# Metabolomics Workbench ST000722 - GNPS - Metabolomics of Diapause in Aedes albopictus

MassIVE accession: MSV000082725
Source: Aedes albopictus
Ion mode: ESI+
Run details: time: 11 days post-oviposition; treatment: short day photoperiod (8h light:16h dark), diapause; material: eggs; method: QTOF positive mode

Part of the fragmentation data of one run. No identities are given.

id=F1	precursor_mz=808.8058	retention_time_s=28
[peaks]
[808.803]=1000
[748.765]=184
[710.828]=208
[628.827]=281
[612.848]=667
[530.849]=202
[528.849]=179
[514.873]=285
[512.874]=216
[416.894]=187
[334.893]=257
[332.893]=353
[316.921]=185
[234.918]=251
$$$$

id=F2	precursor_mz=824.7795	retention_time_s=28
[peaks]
[824.781]=1000
[764.745]=288
[726.809]=124
[666.756]=111
[628.823]=692
[626.818]=236
[530.849]=510
[528.848]=292
[432.867]=197
[430.870]=121
[334.892]=262
[332.896]=410
[236.919]=120
[234.915]=181
$$$$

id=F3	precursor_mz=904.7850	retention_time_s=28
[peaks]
[904.772]=1000
[806.826]=222
[806.790]=111
[708.958]=93
[626.852]=146
[626.823]=105
[610.853]=410
[528.860]=187
[528.835]=109
[512.868]=272
[414.892]=178
[332.894]=397
[316.918]=150
[234.919]=161
$$$$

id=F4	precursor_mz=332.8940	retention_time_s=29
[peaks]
[332.895]=322
[234.917]=789
[136.940]=1000
$$$$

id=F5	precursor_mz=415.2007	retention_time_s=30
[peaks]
[415.201]=1000
[385.159]=11
[371.139]=82
[355.110]=9
[332.895]=18
[317.115]=50
[316.920]=183
[234.917]=70
[218.942]=104
[136.940]=178
$$$$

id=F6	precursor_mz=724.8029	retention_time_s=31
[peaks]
[724.799]=44
[626.826]=98
[481.204]=61
[481.179]=61
[453.178]=56
[427.150]=47
[426.141]=102
[425.136]=1000
[406.836]=26
[339.154]=30
[339.131]=45
[333.027]=36
[332.897]=121
[234.909]=30
$$$$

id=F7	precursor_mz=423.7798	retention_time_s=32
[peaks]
[364.134]=366
[361.030]=364
[326.213]=962
[326.161]=231
[326.135]=1000
[325.136]=346
[252.026]=676
[241.981]=398
[177.137]=170
[173.125]=336
[136.979]=75
[136.940]=224
[123.078]=142
$$$$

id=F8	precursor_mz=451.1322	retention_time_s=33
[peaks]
[451.133]=1000
[416.242]=11
[391.176]=20
[391.104]=11
[369.176]=12
[353.223]=15
[353.175]=50
[353.147]=22
[353.118]=19
[352.893]=23
[351.106]=14
[305.063]=12
[136.978]=10
[136.939]=18
$$$$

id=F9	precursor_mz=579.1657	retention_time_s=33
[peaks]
[579.164]=133
[481.188]=1000
[301.142]=28
[301.077]=12
$$$$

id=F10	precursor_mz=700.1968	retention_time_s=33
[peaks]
[700.200]=204
[428.131]=12
[427.135]=16
[426.135]=82
[425.134]=1000
[423.780]=14
[314.021]=123
$$$$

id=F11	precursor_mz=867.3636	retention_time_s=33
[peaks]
[867.360]=323
[481.187]=1000
[453.166]=260
[425.135]=422
$$$$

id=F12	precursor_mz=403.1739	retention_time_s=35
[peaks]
[403.173]=988
[387.182]=90
[386.281]=72
[386.251]=60
[385.188]=60
[385.165]=142
[385.150]=90
[283.118]=1000
[267.125]=214
[265.106]=290
[223.026]=55
[147.063]=74
[119.049]=944
[59.063]=109
$$$$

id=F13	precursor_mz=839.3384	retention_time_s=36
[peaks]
[839.341]=174
[453.167]=1000
[425.136]=304
$$$$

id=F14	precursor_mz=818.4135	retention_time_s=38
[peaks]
[818.411]=427
[575.507]=21
[547.469]=25
[432.233]=667
[415.210]=1000
[415.139]=15
[404.207]=165
[387.178]=282
[295.115]=14
[281.135]=51
[267.122]=24
[135.080]=19
[119.085]=88
[105.070]=15
$$$$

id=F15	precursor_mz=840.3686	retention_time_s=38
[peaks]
[454.170]=1000
[453.166]=795
[426.138]=290
[425.136]=309
$$$$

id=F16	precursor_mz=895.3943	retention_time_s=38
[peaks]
[895.393]=488
[481.188]=862
[453.166]=1000
[425.138]=11
$$$$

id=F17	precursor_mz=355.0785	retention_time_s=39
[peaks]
[355.078]=1000
[338.259]=47
[337.280]=27
[295.162]=17
[294.931]=68
[281.142]=32
[281.122]=16
[225.153]=13
[209.151]=12
[165.067]=14
[130.048]=27
[129.068]=18
[123.084]=12
[59.062]=25
$$$$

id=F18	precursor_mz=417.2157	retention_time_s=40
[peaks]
[417.216]=1000
[335.125]=31
[319.132]=15
[296.125]=31
[284.245]=19
[282.154]=19
[135.084]=31
[133.068]=20
[121.092]=42
[120.090]=234
[119.086]=376
[117.068]=22
[107.086]=18
[102.129]=20
$$$$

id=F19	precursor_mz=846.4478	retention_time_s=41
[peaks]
[846.442]=465
[575.508]=32
[575.480]=11
[432.237]=619
[415.211]=1000
[295.120]=12
[281.138]=50
[135.080]=23
[119.086]=82
$$$$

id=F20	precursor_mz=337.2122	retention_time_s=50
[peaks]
[337.216]=1000
[320.083]=16
[319.241]=15
[319.211]=9
[319.175]=8
[302.211]=20
[279.197]=13
[279.089]=26
[277.104]=17
[276.933]=10
[221.118]=9
[201.053]=12
[179.101]=9
[59.062]=597
$$$$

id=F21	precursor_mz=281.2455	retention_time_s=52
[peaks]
[263.236]=42
[245.235]=27
[207.093]=246
[206.093]=67
[205.083]=84
[151.029]=1000
[150.026]=695
[149.022]=532
[123.031]=27
[122.031]=70
[121.096]=36
[121.029]=43
[113.074]=42
[94.036]=25
$$$$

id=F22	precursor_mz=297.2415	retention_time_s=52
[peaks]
[297.244]=740
[280.162]=453
[279.233]=578
[261.224]=102
[251.237]=118
[233.229]=63
[206.090]=388
[205.094]=64
[205.082]=94
[183.139]=355
[176.101]=89
[150.026]=1000
[149.022]=825
[121.104]=53
$$$$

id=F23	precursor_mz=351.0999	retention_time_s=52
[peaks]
[351.098]=1000
[333.337]=13
[333.318]=76
[333.266]=36
[333.249]=21
[333.193]=21
[291.172]=10
[269.150]=45
[237.136]=18
[227.148]=17
[200.048]=8
[135.114]=7
[59.060]=11
$$$$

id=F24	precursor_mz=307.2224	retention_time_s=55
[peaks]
[307.221]=1000
[292.192]=78
[292.101]=20
[289.228]=117
[275.198]=57
[266.210]=94
[247.167]=18
[247.009]=72
[178.057]=182
[156.089]=14
[145.093]=55
[134.097]=146
[81.067]=31
[59.063]=26
$$$$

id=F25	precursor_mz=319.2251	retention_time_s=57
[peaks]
[319.221]=1000
[302.250]=83
[302.169]=155
[301.240]=124
[301.226]=62
[301.208]=62
[284.263]=60
[266.255]=78
[258.969]=57
[252.201]=38
[240.984]=74
[213.236]=69
[150.111]=73
[59.062]=37
$$$$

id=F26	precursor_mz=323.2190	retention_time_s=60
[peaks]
[305.242]=917
[305.217]=300
[305.160]=120
[291.200]=1000
[273.198]=114
[265.154]=280
[263.199]=223
[263.120]=167
[262.974]=167
[235.164]=211
[193.119]=549
[181.130]=139
[177.092]=229
[175.105]=409
$$$$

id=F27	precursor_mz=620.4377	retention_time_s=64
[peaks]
[620.431]=1000
[603.410]=161
[585.319]=16
[560.368]=38
[494.342]=32
[494.320]=22
[415.221]=14
[321.237]=24
[277.215]=36
[233.192]=11
[230.246]=23
[184.073]=18
[177.107]=12
[133.087]=16
$$$$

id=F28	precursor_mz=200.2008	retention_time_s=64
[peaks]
[200.200]=943
[183.097]=15
[159.032]=130
[158.995]=96
[141.001]=18
[140.001]=202
[129.102]=17
[116.986]=37
[102.093]=15
[98.974]=1000
[74.062]=13
[71.951]=18
[57.070]=17
[54.987]=65
$$$$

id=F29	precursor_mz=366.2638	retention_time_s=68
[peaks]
[366.262]=264
[325.220]=10
[325.202]=10
[325.166]=43
[306.172]=18
[283.159]=11
[279.093]=16
[265.148]=474
[88.113]=1000
[88.076]=33
$$$$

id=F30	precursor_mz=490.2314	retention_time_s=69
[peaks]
[490.231]=1000
[473.296]=9
[472.207]=11
[455.339]=6
[447.192]=107
[429.171]=115
[311.256]=17
[192.955]=7
[179.981]=33
[161.970]=8
[136.932]=7
$$$$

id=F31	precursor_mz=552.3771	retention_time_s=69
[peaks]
[552.374]=200
[494.324]=1000
[492.227]=11
[476.309]=35
[274.273]=65
[184.072]=340
$$$$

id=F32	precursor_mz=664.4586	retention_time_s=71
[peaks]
[664.463]=1000
[647.467]=33
[647.440]=81
[604.349]=40
[603.289]=39
[580.320]=21
[566.335]=19
[520.353]=39
[490.234]=32
[429.172]=20
[361.278]=51
[277.212]=45
[274.276]=28
[184.075]=26
$$$$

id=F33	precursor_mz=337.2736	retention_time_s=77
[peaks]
[337.273]=467
[302.211]=10
[279.103]=18
[279.091]=30
[201.047]=11
[133.099]=11
[109.103]=10
[95.086]=16
[67.056]=16
[59.063]=1000
$$$$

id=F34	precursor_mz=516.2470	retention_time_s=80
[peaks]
[516.246]=1000
[481.359]=12
[473.211]=46
[473.192]=24
[457.231]=303
[455.189]=233
[337.270]=10
[327.291]=12
[319.193]=32
[311.259]=40
[179.980]=31
[146.979]=18
[136.935]=8
[104.106]=25
$$$$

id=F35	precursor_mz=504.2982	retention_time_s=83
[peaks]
[504.300]=1000
[487.359]=144
[487.319]=24
[486.291]=71
[469.322]=31
[444.190]=35
[363.283]=410
[362.281]=63
[361.275]=99
[361.210]=48
[360.202]=27
[248.211]=23
[204.177]=33
[203.179]=31
$$$$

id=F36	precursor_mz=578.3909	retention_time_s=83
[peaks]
[578.391]=149
[561.237]=20
[520.337]=1000
[516.247]=22
[502.344]=19
[502.316]=23
[457.189]=22
[455.205]=13
[455.174]=17
[184.074]=183
$$$$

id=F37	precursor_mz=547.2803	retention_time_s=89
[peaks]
[547.279]=395
[530.376]=1000
[529.368]=54
[404.234]=149
[403.234]=78
[292.236]=114
[291.231]=73
[248.207]=47
[247.204]=38
[177.110]=43
[165.089]=38
[133.085]=81
[89.060]=38
[59.063]=39
$$$$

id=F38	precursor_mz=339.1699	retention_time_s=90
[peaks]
[339.173]=1000
[321.284]=42
[321.244]=84
[321.205]=28
[279.161]=59
[256.086]=112
[251.192]=49
[219.052]=69
[219.029]=35
[158.995]=59
[114.960]=33
[98.974]=57
[95.082]=30
[59.066]=90
$$$$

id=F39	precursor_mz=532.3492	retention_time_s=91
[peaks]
[532.350]=873
[515.271]=64
[497.331]=158
[473.213]=182
[452.397]=747
[435.370]=1000
[387.148]=56
[254.237]=102
[253.230]=23
[239.145]=33
[205.154]=31
[117.096]=23
[89.061]=34
[88.113]=39
$$$$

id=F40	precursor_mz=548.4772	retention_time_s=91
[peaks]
[548.478]=1000
[546.730]=9
[531.377]=102
[405.235]=17
[404.239]=16
[335.345]=78
[292.236]=9
[291.231]=10
[247.202]=6
[214.147]=7
[177.111]=5
[133.086]=6
[59.062]=7
$$$$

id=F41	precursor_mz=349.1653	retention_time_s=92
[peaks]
[332.287]=154
[331.237]=198
[314.921]=203
[314.219]=96
[308.149]=864
[306.141]=179
[296.300]=125
[289.272]=205
[289.153]=123
[267.164]=1000
[240.237]=75
[180.065]=73
[71.061]=76
[59.062]=74
$$$$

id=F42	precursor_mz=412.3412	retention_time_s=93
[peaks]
[412.342]=1000
[395.342]=23
[359.306]=15
[354.189]=11
[353.278]=28
[353.211]=15
[352.215]=354
[311.200]=26
[294.181]=58
[293.178]=527
[251.187]=44
[100.110]=12
[85.028]=47
[59.059]=12
$$$$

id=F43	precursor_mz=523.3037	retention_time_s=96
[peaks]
[521.683]=13
[505.347]=87
[340.292]=11
[185.075]=262
[184.072]=1000
[124.999]=35
[86.097]=23
$$$$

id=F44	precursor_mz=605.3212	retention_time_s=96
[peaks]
[605.327]=1000
[588.369]=27
[569.370]=74
[547.405]=265
[547.372]=93
[545.336]=357
[545.262]=46
[545.184]=53
[544.345]=40
[518.309]=32
[486.266]=77
[351.231]=89
[293.177]=372
[59.062]=49
$$$$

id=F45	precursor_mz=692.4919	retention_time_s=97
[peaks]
[692.489]=1000
[675.460]=83
[633.429]=23
[632.396]=249
[632.241]=20
[631.404]=40
[630.393]=37
[544.321]=19
[535.310]=34
[349.272]=26
[305.243]=24
[293.190]=20
[293.173]=17
[184.073]=35
$$$$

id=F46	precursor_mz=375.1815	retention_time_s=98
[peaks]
[375.182]=427
[334.204]=129
[315.171]=335
[311.198]=13
[293.179]=1000
$$$$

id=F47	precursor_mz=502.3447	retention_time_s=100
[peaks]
[500.696]=22
[485.344]=17
[459.249]=1000
[443.272]=84
[441.235]=19
[405.357]=12
[361.271]=87
[339.290]=710
[313.273]=14
[265.255]=14
[195.003]=18
[164.008]=228
[120.966]=131
$$$$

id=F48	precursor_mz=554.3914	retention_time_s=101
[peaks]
[554.395]=174
[518.257]=90
[496.341]=1000
[478.328]=53
[457.204]=84
[427.241]=12
[300.198]=34
[299.197]=30
[184.073]=152
[104.108]=18
$$$$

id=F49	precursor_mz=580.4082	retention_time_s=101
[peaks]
[580.408]=169
[522.356]=1000
[520.694]=10
[504.346]=39
[184.073]=363
$$$$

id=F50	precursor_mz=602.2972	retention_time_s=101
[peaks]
[602.295]=1000
[585.455]=12
[544.405]=15
[544.339]=596
[542.332]=7
[542.270]=7
[528.352]=15
[485.261]=211
[339.291]=86
[264.048]=23
[263.053]=10
[262.056]=27
[184.079]=9
[146.981]=35
$$$$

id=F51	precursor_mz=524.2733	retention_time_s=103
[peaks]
[524.268]=331
[506.354]=95
[481.232]=22
[463.215]=22
[339.286]=13
[186.078]=308
[185.076]=461
[184.073]=1000
[167.978]=20
[125.001]=43
[86.097]=22
$$$$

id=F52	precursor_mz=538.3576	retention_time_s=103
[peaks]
[538.364]=1000
[503.313]=9
[497.292]=25
[497.275]=21
[480.306]=334
[478.270]=6
[478.169]=6
[339.289]=448
[59.063]=69
$$$$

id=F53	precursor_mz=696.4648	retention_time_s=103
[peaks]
[696.467]=867
[694.248]=14
[636.408]=12
[539.289]=22
[522.356]=1000
[504.364]=13
[504.344]=25
[184.073]=327
$$$$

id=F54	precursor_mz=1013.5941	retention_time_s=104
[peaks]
[1013.595]=1000
[952.529]=37
[891.443]=26
[560.311]=201
[544.346]=16
[544.325]=14
[534.299]=101
[523.357]=22
[522.353]=78
[518.326]=24
[518.296]=12
[502.295]=15
[501.240]=12
[184.073]=17
$$$$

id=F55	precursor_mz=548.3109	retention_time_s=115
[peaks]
[548.314]=1000
[546.592]=5
[546.560]=5
[489.238]=188
[327.288]=8
[241.192]=11
[184.071]=13
[162.956]=23
$$$$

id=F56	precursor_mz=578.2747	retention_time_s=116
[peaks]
[578.277]=305
[540.229]=22
[520.341]=58
[518.254]=1000
[517.181]=22
[517.155]=69
[475.211]=31
[457.203]=982
[437.326]=18
[401.174]=22
[321.209]=21
[298.269]=41
[282.277]=32
[192.953]=23
$$$$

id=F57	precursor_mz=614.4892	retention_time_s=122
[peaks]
[614.483]=1000
[597.458]=107
[554.317]=31
[532.337]=211
[511.235]=10
[473.262]=82
[451.223]=47
[415.257]=84
[347.247]=12
[336.128]=18
[335.127]=15
[177.113]=18
[133.086]=28
[89.060]=13
$$$$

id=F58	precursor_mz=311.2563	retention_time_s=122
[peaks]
[311.255]=1000
[294.177]=38
[279.230]=37
[276.191]=22
[251.198]=23
[237.221]=42
[203.116]=31
[161.096]=627
[147.042]=37
[146.079]=21
[135.043]=382
[118.078]=26
[81.069]=26
[77.038]=34
$$$$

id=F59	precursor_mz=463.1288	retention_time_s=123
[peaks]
[446.130]=172
[430.083]=187
[371.104]=331
[355.080]=153
[341.021]=250
[301.145]=392
[293.186]=371
[281.053]=1000
[223.064]=540
[207.042]=260
[207.028]=182
[102.121]=228
[73.054]=209
[59.062]=208
$$$$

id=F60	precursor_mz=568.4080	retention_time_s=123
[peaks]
[568.408]=162
[510.355]=1000
[492.343]=70
[184.073]=113
[104.107]=22
$$$$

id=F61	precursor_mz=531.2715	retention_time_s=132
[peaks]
[531.274]=1000
[529.640]=18
[496.379]=19
[473.269]=24
[471.244]=21
[471.066]=17
[411.186]=39
[397.201]=69
[275.278]=132
[274.276]=158
[263.123]=39
[243.095]=17
[133.064]=47
[119.085]=271
$$$$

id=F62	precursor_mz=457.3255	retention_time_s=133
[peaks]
[457.328]=987
[397.285]=119
[397.230]=38
[397.186]=42
[356.257]=38
[356.220]=311
[355.253]=37
[355.217]=96
[337.223]=68
[336.219]=30
[314.210]=45
[296.198]=1000
[295.194]=494
[279.217]=31
$$$$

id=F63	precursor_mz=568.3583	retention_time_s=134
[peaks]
[510.355]=1000
[492.345]=57
[184.072]=160
[104.108]=18
$$$$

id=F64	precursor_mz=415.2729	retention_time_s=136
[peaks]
[355.218]=303
[313.206]=37
[295.195]=1000
$$$$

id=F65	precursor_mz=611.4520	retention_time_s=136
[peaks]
[611.457]=226
[569.454]=16
[569.435]=14
[551.435]=1000
[355.217]=58
[313.204]=24
[295.194]=806
$$$$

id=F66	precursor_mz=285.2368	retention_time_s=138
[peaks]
[267.108]=292
[253.226]=71
[229.102]=135
[165.001]=38
[156.076]=1000
[155.028]=157
[142.085]=80
[130.051]=68
[110.069]=300
[93.048]=57
[85.032]=41
[84.043]=55
[83.061]=68
$$$$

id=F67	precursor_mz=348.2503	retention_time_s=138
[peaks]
[348.249]=1000
[331.293]=163
[331.260]=45
[331.212]=17
[331.178]=13
[331.005]=56
[313.276]=266
[276.900]=31
[263.244]=31
[239.233]=45
[176.987]=33
[136.062]=60
[113.058]=37
[98.986]=35
$$$$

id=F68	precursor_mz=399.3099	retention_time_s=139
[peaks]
[399.309]=1000
[382.366]=18
[381.317]=14
[357.245]=15
[339.254]=116
[338.964]=15
[317.188]=21
[317.166]=19
[317.116]=27
[299.169]=30
[298.188]=14
[297.237]=30
[280.222]=26
[279.214]=202
$$$$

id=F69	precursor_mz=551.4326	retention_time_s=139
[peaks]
[551.431]=921
[491.271]=19
[491.227]=38
[313.206]=63
[311.333]=13
[295.194]=1000
[295.150]=13
[241.191]=16
[59.065]=11
$$$$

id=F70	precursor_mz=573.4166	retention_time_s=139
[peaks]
[573.410]=1000
[571.594]=13
[571.549]=10
[515.386]=16
[513.321]=13
[513.210]=11
[497.337]=13
[471.205]=18
[453.182]=174
[385.286]=31
[317.189]=18
[295.202]=12
[261.041]=24
[59.061]=18
$$$$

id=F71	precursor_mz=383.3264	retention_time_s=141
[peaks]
[383.331]=1000
[365.328]=9
[365.313]=12
[323.219]=13
[323.205]=13
[323.062]=9
[305.230]=10
[301.211]=62
[301.142]=265
[282.228]=7
[197.139]=6
[157.099]=13
[135.125]=7
[81.072]=8
$$$$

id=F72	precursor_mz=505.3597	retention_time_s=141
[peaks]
[505.363]=1000
[470.350]=14
[445.276]=8
[445.162]=21
[404.219]=27
[403.230]=10
[308.296]=12
[240.227]=10
[231.120]=8
[198.166]=14
[197.168]=9
[164.007]=10
[121.105]=11
[59.062]=87
$$$$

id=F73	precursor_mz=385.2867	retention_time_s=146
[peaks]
[385.286]=874
[367.329]=32
[367.256]=36
[344.177]=39
[344.143]=31
[327.224]=580
[325.202]=1000
[308.258]=194
[307.230]=66
[266.253]=48
[149.078]=83
[132.047]=31
[80.948]=80
[59.061]=108
$$$$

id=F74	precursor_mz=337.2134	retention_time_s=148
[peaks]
[335.178]=16
[319.311]=24
[319.222]=21
[293.154]=15
[279.096]=87
[172.123]=12
[59.063]=1000
$$$$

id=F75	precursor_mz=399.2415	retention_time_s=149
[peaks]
[399.246]=130
[382.334]=11
[382.311]=14
[381.321]=44
[381.232]=21
[339.218]=40
[322.211]=19
[321.208]=123
[310.345]=13
[310.281]=1000
[309.277]=238
[299.165]=34
[199.074]=15
[59.063]=31
$$$$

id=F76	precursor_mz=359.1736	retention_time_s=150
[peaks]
[359.175]=1000
[342.229]=27
[342.187]=27
[342.109]=52
[342.089]=166
[341.203]=26
[341.173]=62
[301.204]=17
[301.170]=17
[301.142]=223
[298.938]=33
[121.109]=42
[60.047]=19
[59.061]=39
$$$$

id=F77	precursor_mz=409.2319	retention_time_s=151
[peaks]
[409.231]=1000
[392.347]=64
[392.295]=73
[391.330]=13
[391.294]=26
[349.269]=44
[327.226]=405
[321.199]=57
[308.298]=46
[253.215]=16
[207.156]=19
[150.037]=24
[149.023]=60
[131.099]=15
$$$$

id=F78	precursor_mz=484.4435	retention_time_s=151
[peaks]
[484.449]=707
[466.318]=265
[424.269]=54
[423.284]=61
[395.363]=248
[364.269]=130
[343.315]=504
[342.308]=120
[341.305]=131
[321.209]=74
[308.295]=1000
[305.237]=63
[156.012]=30
[116.106]=107
$$$$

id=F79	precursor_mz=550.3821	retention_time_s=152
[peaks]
[550.387]=1000
[532.416]=7
[532.388]=15
[532.358]=10
[497.224]=7
[492.360]=19
[491.238]=18
[490.262]=17
[371.308]=12
[336.323]=6
[241.186]=26
[226.921]=7
[221.087]=10
[184.073]=257
$$$$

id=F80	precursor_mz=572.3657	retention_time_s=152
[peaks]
[572.368]=1000
[554.298]=14
[541.820]=11
[537.163]=10
[536.241]=14
[514.418]=10
[513.298]=162
[425.331]=38
[425.313]=24
[389.295]=15
[367.326]=55
[327.194]=24
[299.150]=13
[146.980]=55
$$$$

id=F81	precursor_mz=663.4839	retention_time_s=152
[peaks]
[603.463]=1000
[603.318]=11
[381.227]=50
[339.217]=12
[321.210]=697
$$$$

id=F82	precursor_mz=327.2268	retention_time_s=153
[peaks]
[327.227]=1000
[310.310]=43
[282.278]=151
[251.044]=5
[250.997]=10
[233.036]=5
[215.024]=11
[174.989]=10
[153.069]=7
[152.064]=7
[98.984]=26
$$$$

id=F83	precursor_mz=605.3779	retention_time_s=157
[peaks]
[605.383]=1000
[545.215]=33
[545.183]=30
[545.140]=30
[544.219]=21
[544.195]=89
[544.174]=63
[327.332]=45
[327.225]=741
[323.226]=18
[323.210]=65
[322.213]=39
[321.211]=28
[301.141]=329
$$$$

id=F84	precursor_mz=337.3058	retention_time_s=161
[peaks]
[337.302]=1000
[279.098]=14
[59.063]=431
$$$$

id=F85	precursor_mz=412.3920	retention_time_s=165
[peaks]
[412.386]=1000
[395.380]=66
[395.358]=66
[395.314]=28
[395.275]=47
[394.321]=63
[377.348]=52
[377.326]=46
[363.292]=45
[352.284]=44
[311.207]=67
[100.113]=146
[88.115]=55
[59.063]=258
$$$$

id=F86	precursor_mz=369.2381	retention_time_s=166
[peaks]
[369.236]=1000
[352.239]=85
[351.336]=101
[351.253]=51
[327.221]=49
[310.292]=95
[310.275]=87
[309.212]=850
[295.221]=47
[295.190]=47
[266.987]=118
[266.976]=88
[88.114]=290
[59.063]=89
$$$$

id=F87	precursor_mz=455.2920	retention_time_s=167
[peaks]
[438.296]=12
[414.272]=39
[395.244]=266
[368.201]=11
[339.224]=13
[321.209]=1000
[131.000]=13
[59.062]=21
$$$$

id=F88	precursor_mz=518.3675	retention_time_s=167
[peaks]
[518.365]=939
[501.335]=129
[501.283]=34
[483.368]=44
[459.245]=43
[458.287]=37
[441.325]=308
[441.297]=39
[381.299]=1000
[295.210]=42
[217.018]=86
[159.065]=449
[137.059]=208
[81.070]=35
$$$$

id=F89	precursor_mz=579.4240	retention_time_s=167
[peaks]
[579.427]=171
[570.911]=28
[301.141]=1000
$$$$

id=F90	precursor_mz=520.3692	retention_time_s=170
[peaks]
[520.362]=1000
[505.332]=35
[503.322]=449
[486.310]=28
[476.376]=58
[383.301]=52
[382.295]=47
[347.248]=477
[202.025]=26
[201.023]=40
[184.077]=68
[174.127]=914
[122.070]=29
[121.064]=47
$$$$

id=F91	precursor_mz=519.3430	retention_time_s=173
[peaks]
[502.320]=1000
[485.298]=99
[475.377]=47
[442.327]=86
[382.304]=172
[381.299]=42
[266.254]=13
[217.016]=11
[201.020]=125
[160.069]=25
[159.064]=70
[137.060]=23
[121.064]=188
$$$$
